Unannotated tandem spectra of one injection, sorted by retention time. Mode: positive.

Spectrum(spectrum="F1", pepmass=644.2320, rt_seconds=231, peaks=[(83.069,4),(110.071,19),(156.077,100),(269.095,6),(326.122,8),(376.155,7),(376.171,24),(402.141,5),(463.184,4),(464.230,6),(616.246,7),(626.222,8),(626.248,4),(627.239,6)])

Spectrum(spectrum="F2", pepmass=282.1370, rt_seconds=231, peaks=[(94.067,9),(121.105,9),(135.083,16),(136.077,14),(158.094,9),(162.130,70),(190.125,9),(218.153,12),(221.116,16),(236.167,100),(237.171,11),(246.150,43),(264.159,17),(265.145,12)])

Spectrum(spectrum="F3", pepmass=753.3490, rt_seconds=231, peaks=[(411.222,2),(693.324,100),(694.327,35)])

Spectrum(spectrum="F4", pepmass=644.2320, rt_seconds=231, peaks=[(110.074,23),(146.064,6),(156.077,100),(265.115,6),(269.094,11),(326.116,8),(326.128,5),(376.156,9),(376.174,8),(377.168,7),(461.184,6),(464.195,5),(599.254,10),(626.243,18)])

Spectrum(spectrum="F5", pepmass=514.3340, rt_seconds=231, peaks=[(83.086,5),(100.114,100),(101.124,5),(133.088,9),(156.107,4),(213.038,3),(215.128,5),(231.098,6),(263.151,5),(270.151,4),(339.143,5),(415.258,4),(471.217,3),(498.245,5)])

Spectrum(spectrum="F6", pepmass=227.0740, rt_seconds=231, peaks=[(100.992,35),(116.059,12),(121.071,29),(122.104,10),(139.053,31),(139.063,25),(145.019,100),(146.022,14),(156.083,15),(168.085,12),(168.141,19),(185.129,10),(189.049,61),(210.090,18)])

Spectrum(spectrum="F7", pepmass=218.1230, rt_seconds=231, peaks=[(126.063,2),(144.082,2),(146.101,2),(158.096,4),(172.112,5),(174.091,100),(175.098,12),(175.113,2),(188.108,31),(189.114,7),(202.122,5),(203.101,2)])

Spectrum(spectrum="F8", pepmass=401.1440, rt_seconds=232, peaks=[(110.074,17),(118.065,8),(184.079,8),(219.075,11),(271.106,14),(300.208,11),(301.121,30),(302.132,11),(343.131,100),(344.135,12),(344.147,11),(359.201,10),(383.153,8),(384.195,11)])

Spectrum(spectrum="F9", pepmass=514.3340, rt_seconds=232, peaks=[(84.042,5),(100.113,100),(101.119,6),(126.092,6),(144.114,6),(159.088,6),(257.092,9),(316.157,6),(339.136,9),(395.254,5),(411.201,7),(455.245,5),(476.199,6),(496.228,6)])

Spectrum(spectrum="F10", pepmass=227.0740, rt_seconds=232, peaks=[(91.058,21),(95.025,14),(117.034,30),(126.048,27),(139.054,49),(144.103,16),(145.017,100),(145.089,17),(161.066,21),(167.062,19),(172.111,15),(189.039,41),(189.054,49),(211.082,15)])

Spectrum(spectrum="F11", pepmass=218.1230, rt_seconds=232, peaks=[(158.097,5),(174.093,100),(175.095,7),(188.108,30),(188.118,6),(189.116,11),(202.115,3),(202.126,3)])

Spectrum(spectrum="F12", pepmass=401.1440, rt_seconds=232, peaks=[(110.071,16),(120.086,16),(124.110,11),(156.081,12),(163.056,12),(193.129,11),(244.099,13),(271.106,27),(301.125,37),(301.184,17),(319.125,12),(343.132,100),(344.135,11),(401.146,14)])

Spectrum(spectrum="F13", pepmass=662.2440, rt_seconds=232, peaks=[(110.072,4),(156.077,20),(376.168,3),(626.237,5),(644.247,100),(645.251,35)])

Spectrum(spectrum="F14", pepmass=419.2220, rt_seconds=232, peaks=[(86.093,5),(86.098,5),(128.109,5),(132.103,36),(173.127,100),(173.137,27),(174.128,5),(174.139,10),(201.123,26),(219.134,29),(252.133,5),(297.122,5),(338.219,10),(375.166,5)])

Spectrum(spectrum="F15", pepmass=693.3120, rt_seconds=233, peaks=[(129.103,15),(138.064,16),(147.115,53),(156.077,18),(221.148,15),(256.223,17),(283.111,53),(284.125,16),(384.168,21),(411.220,100),(411.233,39),(437.208,24),(539.253,29),(556.285,17)])

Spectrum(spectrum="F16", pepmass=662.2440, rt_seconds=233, peaks=[(110.073,3),(156.077,18),(376.163,4),(626.232,2),(644.247,100),(645.251,32)])

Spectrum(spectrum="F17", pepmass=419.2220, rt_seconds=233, peaks=[(86.096,6),(132.101,10),(132.108,11),(170.057,7),(173.129,100),(186.091,6),(201.122,9),(213.129,6),(219.138,6),(242.185,6),(312.074,7),(361.151,8),(362.170,6),(377.178,6)])

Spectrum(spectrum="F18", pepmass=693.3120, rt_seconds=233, peaks=[(147.110,15),(257.134,17),(280.144,15),(283.108,35),(292.174,18),(347.157,15),(411.221,100),(412.213,16),(412.229,23),(437.209,16),(497.231,14),(539.253,16),(592.283,25),(675.261,17)])

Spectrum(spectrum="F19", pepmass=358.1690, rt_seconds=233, peaks=[(81.035,22),(95.048,13),(97.065,22),(112.115,14),(130.060,19),(147.116,25),(148.073,100),(149.072,15),(175.109,13),(193.123,47),(205.149,16),(211.136,46),(269.173,14),(276.293,16)])

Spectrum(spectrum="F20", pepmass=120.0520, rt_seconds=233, peaks=[(76.031,7),(77.038,100),(77.045,32),(78.039,6),(91.050,13),(91.055,41),(92.053,10),(93.069,5),(102.044,9),(102.050,7),(103.053,65),(103.058,37),(105.042,7),(118.067,6)])

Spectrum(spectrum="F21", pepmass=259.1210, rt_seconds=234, peaks=[(114.097,61),(117.070,47),(130.064,79),(132.083,78),(132.976,61),(133.072,49),(136.935,56),(142.088,47),(158.101,63),(177.067,100),(178.081,45),(192.155,50),(199.089,57),(214.084,57)])

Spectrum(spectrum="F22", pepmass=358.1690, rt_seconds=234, peaks=[(81.036,62),(83.088,37),(99.092,27),(105.078,26),(130.059,27),(130.064,64),(133.103,24),(147.117,24),(148.072,100),(148.082,37),(157.104,26),(175.120,27),(193.124,68),(228.116,25)])

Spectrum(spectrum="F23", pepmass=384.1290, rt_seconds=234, peaks=[(91.054,5),(103.056,4),(118.064,39),(118.074,11),(119.073,3),(120.077,4),(120.085,14),(146.059,100),(147.065,9),(175.088,6),(236.120,4),(237.113,4),(265.090,9),(349.158,5)])

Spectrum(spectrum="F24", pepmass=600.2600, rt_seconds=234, peaks=[(184.141,9),(258.166,6),(266.220,8),(340.248,100),(340.260,35),(341.253,16),(358.251,9),(358.266,18),(360.716,6),(420.214,56),(420.236,9),(421.207,6),(438.222,5),(457.110,6)])

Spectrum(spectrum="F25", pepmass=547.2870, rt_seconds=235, peaks=[(86.100,15),(110.073,31),(156.079,100),(198.089,14),(216.096,58),(216.106,15),(219.139,13),(263.187,17),(283.183,18),(284.187,11),(285.183,13),(311.176,16),(329.182,22),(416.203,15)])

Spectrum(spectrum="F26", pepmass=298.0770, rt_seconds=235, peaks=[(91.059,6),(114.097,9),(138.049,4),(141.090,4),(142.101,5),(180.003,4),(181.064,13),(181.073,25),(197.102,5),(216.066,100),(216.079,23),(217.071,17),(221.996,4),(284.098,5)])

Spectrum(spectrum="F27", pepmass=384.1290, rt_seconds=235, peaks=[(118.067,71),(119.073,11),(120.082,16),(124.042,5),(133.102,7),(136.099,5),(146.061,100),(174.149,10),(259.089,4),(265.089,4),(341.159,9),(349.166,11),(366.271,5),(367.145,7)])

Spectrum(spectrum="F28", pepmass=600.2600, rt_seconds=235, peaks=[(184.130,15),(202.148,8),(222.157,9),(258.170,11),(266.213,18),(340.249,100),(341.260,21),(358.263,45),(359.267,9),(420.213,42),(420.225,13),(438.221,8),(525.366,7),(582.268,12)])

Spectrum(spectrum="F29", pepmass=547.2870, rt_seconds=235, peaks=[(86.096,27),(108.993,30),(110.071,31),(110.078,28),(156.072,39),(156.080,100),(188.107,37),(216.100,40),(216.110,28),(244.812,19),(271.181,21),(311.168,22),(357.098,21),(503.216,50)])

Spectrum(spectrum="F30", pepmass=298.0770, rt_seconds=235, peaks=[(83.087,4),(114.091,13),(123.084,5),(139.061,7),(172.085,5),(178.068,5),(181.069,40),(184.106,4),(196.082,11),(214.057,4),(216.066,100),(217.070,8),(219.085,4),(281.145,5)])

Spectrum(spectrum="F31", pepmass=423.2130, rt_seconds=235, peaks=[(72.083,43),(86.098,87),(143.116,100),(143.125,86),(154.056,19),(171.112,28),(211.117,18),(213.117,19),(216.097,46),(228.135,40),(329.190,21),(377.039,25),(381.124,28),(413.218,22)])

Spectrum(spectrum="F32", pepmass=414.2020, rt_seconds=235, peaks=[(86.099,62),(91.060,34),(135.086,40),(149.097,55),(160.073,46),(162.098,30),(183.114,33),(199.182,46),(243.090,40),(253.098,42),(253.110,36),(329.161,29),(371.173,100),(397.189,45)])

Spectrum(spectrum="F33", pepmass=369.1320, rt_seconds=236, peaks=[(84.081,33),(123.052,26),(123.061,31),(124.044,30),(134.059,28),(136.075,31),(146.062,69),(165.017,100),(165.034,37),(165.060,30),(173.107,35),(182.085,25),(246.125,25),(369.130,30)])

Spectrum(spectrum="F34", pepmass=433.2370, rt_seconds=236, peaks=[(86.099,10),(101.071,5),(132.103,6),(132.110,6),(173.128,15),(187.145,100),(188.148,5),(215.141,14),(219.136,22),(271.067,4),(283.059,4),(283.069,4),(313.075,4),(433.231,8)])

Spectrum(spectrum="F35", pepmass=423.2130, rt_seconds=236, peaks=[(86.096,16),(120.083,11),(132.102,18),(143.119,100),(171.117,31),(185.165,9),(198.088,11),(215.140,11),(216.100,20),(228.133,17),(238.084,10),(299.143,11),(307.139,8),(423.211,18)])

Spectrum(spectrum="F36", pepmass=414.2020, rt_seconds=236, peaks=[(86.093,100),(107.085,53),(112.078,61),(112.111,63),(114.093,54),(166.056,48),(181.091,51),(236.128,78),(237.098,53),(243.089,53),(253.102,63),(287.045,78),(312.172,62),(371.166,97)])

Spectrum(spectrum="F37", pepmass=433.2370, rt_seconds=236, peaks=[(74.064,3),(86.097,5),(101.070,5),(132.101,5),(132.108,4),(142.124,2),(143.118,3),(173.128,10),(187.145,100),(188.147,5),(201.125,8),(215.143,7),(219.134,16),(220.145,3)])

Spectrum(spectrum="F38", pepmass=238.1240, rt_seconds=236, peaks=[(96.083,56),(109.062,32),(110.068,23),(110.076,29),(122.073,100),(135.085,12),(136.085,17),(136.093,15),(138.093,30),(150.104,20),(192.151,67),(220.144,80),(220.161,12),(221.150,27)])

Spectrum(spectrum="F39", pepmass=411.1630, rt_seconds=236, peaks=[(98.099,38),(120.079,47),(130.052,42),(163.101,53),(172.976,87),(182.139,45),(208.142,40),(213.163,68),(269.098,38),(293.144,41),(375.164,78),(393.176,100),(394.311,47),(411.158,70)])

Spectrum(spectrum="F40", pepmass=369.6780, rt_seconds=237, peaks=[(107.087,27),(118.067,53),(124.036,28),(124.042,25),(130.088,26),(135.078,33),(136.074,44),(146.058,100),(165.019,72),(165.056,26),(220.170,27),(229.088,44),(238.180,24),(252.123,31)])

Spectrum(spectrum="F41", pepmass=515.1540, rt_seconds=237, peaks=[(115.079,9),(133.086,11),(160.991,27),(161.000,11),(179.133,9),(188.151,12),(201.041,12),(205.019,9),(339.142,100),(339.159,18),(347.096,12),(349.113,21),(453.184,15),(485.034,10)])

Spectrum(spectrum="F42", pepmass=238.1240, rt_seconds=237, peaks=[(96.082,74),(109.065,31),(110.069,73),(110.076,46),(122.072,100),(134.070,21),(136.090,32),(150.103,27),(156.107,23),(192.148,65),(192.159,57),(192.168,18),(202.137,27),(220.146,98)])

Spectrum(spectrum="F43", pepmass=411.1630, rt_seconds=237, peaks=[(109.032,47),(122.102,47),(126.056,59),(126.972,45),(170.111,47),(172.976,61),(201.117,47),(209.140,46),(213.162,100),(230.233,55),(237.114,57),(309.058,48),(393.154,56),(393.177,66)])

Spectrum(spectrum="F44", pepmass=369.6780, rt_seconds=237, peaks=[(84.083,26),(118.064,25),(124.037,47),(124.045,26),(135.073,40),(145.066,25),(146.058,100),(146.069,51),(149.096,25),(151.044,27),(165.013,24),(165.025,75),(222.131,30),(229.085,41)])

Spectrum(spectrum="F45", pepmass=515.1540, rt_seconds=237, peaks=[(160.997,57),(177.059,18),(177.096,19),(283.030,41),(297.123,18),(339.140,100),(347.092,36),(347.109,19),(349.110,18),(349.126,28),(444.239,24),(452.195,16),(454.188,30),(479.071,23)])

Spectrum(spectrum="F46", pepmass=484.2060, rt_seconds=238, peaks=[(104.108,43),(114.091,16),(114.096,8),(184.074,100),(185.076,3),(210.150,4),(227.176,14),(228.160,11),(241.154,4),(244.209,3),(337.217,3),(341.246,6),(354.241,3),(466.225,10)])

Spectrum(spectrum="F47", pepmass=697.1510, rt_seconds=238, peaks=[(287.057,41),(288.064,3),(449.109,54),(450.113,9),(491.113,4),(491.131,7),(517.097,6),(535.109,100),(536.110,13),(536.133,3)])

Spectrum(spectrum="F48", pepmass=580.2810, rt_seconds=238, peaks=[(145.065,9),(157.099,5),(168.067,6),(201.122,10),(214.053,31),(215.063,6),(249.091,100),(332.226,7),(362.178,44),(376.155,7),(431.200,9),(449.213,15),(457.811,5),(482.218,14)])

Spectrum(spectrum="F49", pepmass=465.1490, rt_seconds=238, peaks=[(129.077,12),(149.026,13),(152.114,15),(161.812,12),(168.085,12),(207.070,18),(248.127,20),(254.152,15),(260.178,14),(278.154,12),(289.137,12),(447.163,100),(448.257,20),(449.214,12)])

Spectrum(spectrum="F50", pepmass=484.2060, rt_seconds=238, peaks=[(104.108,60),(114.092,42),(184.074,100),(210.152,12),(224.129,3),(227.177,40),(228.161,23),(241.160,5),(242.138,4),(244.203,12),(341.244,16),(354.240,8),(466.224,14),(467.324,6)])

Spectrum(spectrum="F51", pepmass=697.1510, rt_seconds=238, peaks=[(287.057,46),(288.059,5),(449.108,47),(450.109,9),(491.116,9),(517.083,2),(517.104,3),(535.109,100),(536.115,17),(627.312,3),(697.159,3)])

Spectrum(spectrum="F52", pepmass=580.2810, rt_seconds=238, peaks=[(145.063,15),(150.057,7),(151.065,5),(214.056,36),(249.092,100),(250.094,8),(274.098,5),(344.165,5),(362.173,23),(362.186,10),(431.200,9),(449.203,9),(449.224,7),(482.213,6)])

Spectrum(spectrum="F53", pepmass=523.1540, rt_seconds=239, peaks=[(84.048,7),(88.041,17),(130.050,100),(131.052,3),(135.085,19),(154.053,7),(200.064,3),(217.083,84),(256.111,8),(275.091,3),(289.090,2),(352.167,3),(380.139,3),(506.260,4)])

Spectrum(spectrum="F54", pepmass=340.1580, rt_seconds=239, peaks=[(103.032,10),(114.091,34),(135.083,16),(135.125,10),(140.107,10),(146.060,14),(212.108,20),(235.143,12),(238.134,12),(258.114,100),(259.113,11),(304.199,12),(322.174,10),(340.158,14)])

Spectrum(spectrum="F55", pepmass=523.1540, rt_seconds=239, peaks=[(84.044,4),(84.050,4),(88.040,26),(130.050,100),(135.078,6),(135.085,5),(154.056,5),(199.077,6),(200.054,6),(217.081,94),(256.111,10),(275.101,4),(289.088,4),(409.157,5)])

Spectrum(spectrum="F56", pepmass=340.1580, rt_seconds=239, peaks=[(114.092,8),(120.084,19),(146.063,9),(149.021,12),(164.078,11),(191.060,10),(196.106,12),(199.110,16),(212.108,19),(258.113,100),(259.117,18),(304.194,9),(322.242,10),(340.157,11)])

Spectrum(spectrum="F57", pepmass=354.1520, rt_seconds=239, peaks=[(91.054,41),(107.086,29),(114.096,31),(120.080,26),(131.091,38),(149.105,45),(159.103,32),(175.112,32),(182.161,100),(201.101,66),(210.147,64),(233.069,31),(272.095,28),(294.213,32)])

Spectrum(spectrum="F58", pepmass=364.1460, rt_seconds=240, peaks=[(98.098,19),(118.066,33),(129.101,22),(136.082,23),(143.116,100),(144.065,34),(146.063,40),(147.072,24),(175.106,22),(202.087,24),(219.110,19),(255.176,20),(256.204,42),(281.161,30)])

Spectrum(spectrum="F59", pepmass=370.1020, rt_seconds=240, peaks=[(98.100,15),(99.008,15),(105.066,15),(124.040,69),(150.099,18),(158.062,17),(165.018,100),(188.058,14),(201.091,16),(212.230,14),(229.092,38),(247.095,27),(259.125,13),(310.250,15)])

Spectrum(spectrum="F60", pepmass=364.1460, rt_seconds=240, peaks=[(98.097,66),(120.081,36),(120.089,57),(130.049,51),(130.056,37),(143.116,100),(143.122,82),(160.994,39),(193.115,38),(282.078,42),(284.198,79),(293.150,43),(304.157,48),(364.151,38)])

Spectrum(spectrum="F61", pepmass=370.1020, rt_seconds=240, peaks=[(93.074,16),(99.014,15),(109.068,12),(112.114,21),(118.072,21),(124.039,84),(124.046,21),(165.018,100),(175.048,11),(179.034,13),(229.084,18),(247.096,10),(247.106,11),(327.150,10)])

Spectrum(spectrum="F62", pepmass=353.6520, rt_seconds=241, peaks=[(91.053,27),(93.073,50),(107.086,37),(123.045,32),(131.088,31),(135.070,27),(136.075,35),(146.059,29),(149.096,50),(159.100,30),(175.122,29),(178.123,43),(201.100,100),(254.130,26)])

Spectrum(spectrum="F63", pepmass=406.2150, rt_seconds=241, peaks=[(144.097,4),(144.106,4),(171.102,2),(236.149,100),(237.157,12),(388.233,71),(388.260,2),(389.238,9)])

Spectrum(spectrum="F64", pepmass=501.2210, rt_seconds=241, peaks=[(133.105,96),(146.059,73),(155.077,63),(155.086,60),(159.105,69),(175.119,65),(183.086,80),(235.016,100),(297.154,70),(320.175,91),(326.093,81),(456.151,68),(456.224,86),(484.279,65)])

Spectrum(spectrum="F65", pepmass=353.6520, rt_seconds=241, peaks=[(79.056,37),(91.053,78),(93.071,74),(107.087,45),(130.098,38),(136.077,46),(146.060,87),(149.097,69),(159.102,45),(175.120,59),(178.127,100),(201.096,62),(201.107,49),(203.077,38)])

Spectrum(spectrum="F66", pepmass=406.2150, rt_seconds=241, peaks=[(136.083,2),(144.100,8),(191.164,2),(236.150,100),(237.154,8),(237.169,2),(363.285,2),(388.233,75),(389.234,17),(389.253,6)])

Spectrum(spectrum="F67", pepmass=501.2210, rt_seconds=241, peaks=[(123.055,33),(159.095,34),(160.074,45),(168.032,47),(230.165,34),(235.016,65),(305.162,42),(320.176,55),(324.107,39),(340.265,37),(401.181,35),(459.274,41),(483.181,48),(501.214,100)])

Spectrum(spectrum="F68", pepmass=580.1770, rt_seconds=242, peaks=[(99.056,12),(120.082,4),(127.052,8),(130.049,5),(145.061,100),(181.056,5),(199.072,14),(214.056,8),(249.093,14),(256.097,5),(256.126,4),(274.105,16),(305.092,6),(362.176,6)])

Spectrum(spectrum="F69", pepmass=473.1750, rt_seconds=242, peaks=[(103.037,43),(120.082,68),(146.060,100),(162.102,36),(174.148,40),(175.151,69),(176.115,40),(245.112,64),(249.141,66),(252.097,37),(310.156,50),(311.148,100),(312.158,41),(427.141,45)])

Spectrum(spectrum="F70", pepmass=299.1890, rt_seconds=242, peaks=[(83.095,19),(95.086,22),(96.057,21),(110.061,15),(110.073,17),(111.043,34),(114.091,100),(114.099,53),(141.119,21),(143.081,31),(182.153,24),(182.162,27),(201.138,16),(210.167,16)])

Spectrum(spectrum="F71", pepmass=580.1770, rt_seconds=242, peaks=[(99.056,16),(127.049,4),(127.056,5),(130.051,3),(145.061,100),(146.064,8),(199.072,12),(214.050,5),(249.089,8),(256.093,6),(264.069,3),(274.105,17),(362.171,7),(449.215,3)])

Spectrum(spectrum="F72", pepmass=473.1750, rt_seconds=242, peaks=[(103.042,55),(114.089,56),(120.079,40),(146.051,43),(146.063,71),(206.125,45),(228.106,38),(247.114,38),(267.090,68),(311.149,62),(311.161,100),(428.004,39),(433.185,38),(455.245,44)])

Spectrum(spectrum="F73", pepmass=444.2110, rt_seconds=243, peaks=[(136.094,7),(179.112,20),(197.120,13),(243.118,10),(284.151,10),(285.178,8),(341.214,9),(344.151,11),(344.162,7),(353.210,8),(382.240,9),(426.229,100),(427.232,23),(427.250,9)])

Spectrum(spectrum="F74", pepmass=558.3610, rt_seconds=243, peaks=[(83.086,11),(100.113,100),(100.119,24),(133.086,9),(173.135,5),(175.117,5),(177.115,9),(217.136,5),(325.138,9),(359.158,7),(377.213,5),(445.689,10),(469.935,6),(549.325,5)])

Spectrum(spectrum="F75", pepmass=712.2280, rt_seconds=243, peaks=[(135.079,5),(275.075,54),(276.081,6),(318.128,6),(421.143,100),(422.147,19),(475.148,4),(475.163,3),(550.187,32),(551.191,6),(583.187,4),(583.205,7),(694.318,5),(712.236,4)])

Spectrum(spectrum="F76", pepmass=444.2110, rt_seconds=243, peaks=[(121.068,18),(127.081,11),(132.099,14),(142.064,15),(169.132,13),(174.151,13),(188.082,16),(197.115,15),(202.062,13),(217.105,14),(274.197,11),(346.208,19),(426.228,100),(427.238,13)])

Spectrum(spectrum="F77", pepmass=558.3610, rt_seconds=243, peaks=[(83.085,7),(100.113,100),(101.106,6),(114.100,9),(128.086,7),(259.124,8),(347.114,6),(377.192,8),(403.189,8),(460.224,6),(470.674,11),(497.173,6),(527.857,7),(541.206,6)])

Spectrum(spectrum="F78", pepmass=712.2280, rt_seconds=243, peaks=[(135.082,5),(275.075,51),(276.080,5),(301.093,3),(318.119,5),(421.144,100),(422.145,21),(475.156,9),(550.187,33),(551.189,8),(583.188,8),(583.214,4),(622.819,4),(694.326,8)])

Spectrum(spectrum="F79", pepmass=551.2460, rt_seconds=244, peaks=[(86.096,16),(115.089,16),(120.082,26),(136.076,100),(207.066,20),(208.065,20),(310.109,17),(326.120,20),(366.206,17),(380.192,18),(462.184,21),(465.208,29),(477.149,15),(499.302,24)])

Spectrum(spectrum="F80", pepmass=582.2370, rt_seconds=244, peaks=[(135.082,34),(145.062,59),(156.086,33),(217.095,39),(217.104,100),(323.143,51),(396.162,33),(404.165,50),(421.184,49),(422.177,51),(439.199,63),(449.186,46),(450.169,33),(467.187,29)])

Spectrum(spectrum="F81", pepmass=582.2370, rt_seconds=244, peaks=[(116.070,100),(217.099,72),(304.132,39),(309.166,31),(323.136,37),(368.160,40),(368.171,37),(396.158,85),(421.189,52),(433.256,37),(439.200,34),(450.167,63),(468.197,33),(507.173,34)])

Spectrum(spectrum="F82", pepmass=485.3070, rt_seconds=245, peaks=[(114.092,53),(210.149,100),(227.175,14),(228.156,10),(228.166,10),(242.143,12),(244.201,27),(337.213,27),(341.247,34),(355.224,9),(358.272,26),(467.327,8),(468.309,16),(468.324,8)])

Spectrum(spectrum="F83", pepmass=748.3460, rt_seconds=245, peaks=[(483.211,5),(692.315,5),(705.167,3),(705.815,4),(713.392,13),(725.360,5),(731.410,3),(734.359,3),(734.853,4),(734.883,4),(735.361,4),(739.359,4),(739.858,5),(748.356,100)])

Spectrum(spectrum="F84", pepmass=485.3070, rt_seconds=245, peaks=[(104.109,17),(114.091,22),(184.079,14),(210.151,100),(244.205,17),(336.225,13),(337.204,20),(337.219,33),(338.215,14),(341.246,22),(342.245,14),(358.267,16),(467.337,24),(468.233,17)])

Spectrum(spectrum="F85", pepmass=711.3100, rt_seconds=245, peaks=[(273.104,3),(283.115,2),(421.139,4),(510.139,2),(547.228,2),(550.191,4),(551.103,3),(693.321,100),(694.327,35),(694.350,11),(695.371,2)])

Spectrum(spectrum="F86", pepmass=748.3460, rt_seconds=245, peaks=[(296.194,3),(328.142,3),(603.159,3),(627.334,4),(627.844,4),(683.318,3),(689.265,3),(691.844,5),(734.371,7),(734.872,7),(739.352,5),(739.851,3),(740.345,3),(748.357,100)])

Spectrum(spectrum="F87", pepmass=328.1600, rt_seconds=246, peaks=[(109.063,27),(109.070,18),(110.072,31),(122.072,100),(123.078,22),(136.088,16),(187.101,29),(192.150,34),(200.107,95),(236.134,19),(236.145,64),(246.113,62),(251.180,41),(254.151,30)])

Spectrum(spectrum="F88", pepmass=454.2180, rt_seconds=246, peaks=[(103.041,19),(112.114,100),(130.084,20),(161.102,16),(172.133,36),(172.142,28),(280.152,19),(280.167,31),(316.173,42),(316.187,38),(326.137,17),(436.224,19),(437.185,17),(437.254,17)])

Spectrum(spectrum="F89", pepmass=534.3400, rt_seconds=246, peaks=[(120.076,2),(125.102,2),(133.088,2),(237.094,2),(287.054,100),(288.050,3),(288.060,8),(305.133,2),(381.164,3)])

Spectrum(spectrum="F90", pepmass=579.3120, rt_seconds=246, peaks=[(99.055,20),(145.062,100),(156.077,17),(161.099,12),(199.066,12),(199.083,18),(249.097,20),(274.107,21),(326.174,12),(331.123,10),(380.242,9),(428.292,10),(461.253,10),(561.242,12)])

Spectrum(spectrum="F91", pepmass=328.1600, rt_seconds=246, peaks=[(109.064,51),(110.076,23),(122.072,100),(123.081,27),(136.083,17),(136.094,16),(192.148,18),(200.109,52),(236.137,86),(236.147,44),(246.110,50),(251.176,68),(254.149,32),(268.207,24)])

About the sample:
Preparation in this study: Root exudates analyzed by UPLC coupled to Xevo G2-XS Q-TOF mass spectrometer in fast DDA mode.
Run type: pooled QC
Project: CoverCrop RootExudates LCMS/MS DDA
Repository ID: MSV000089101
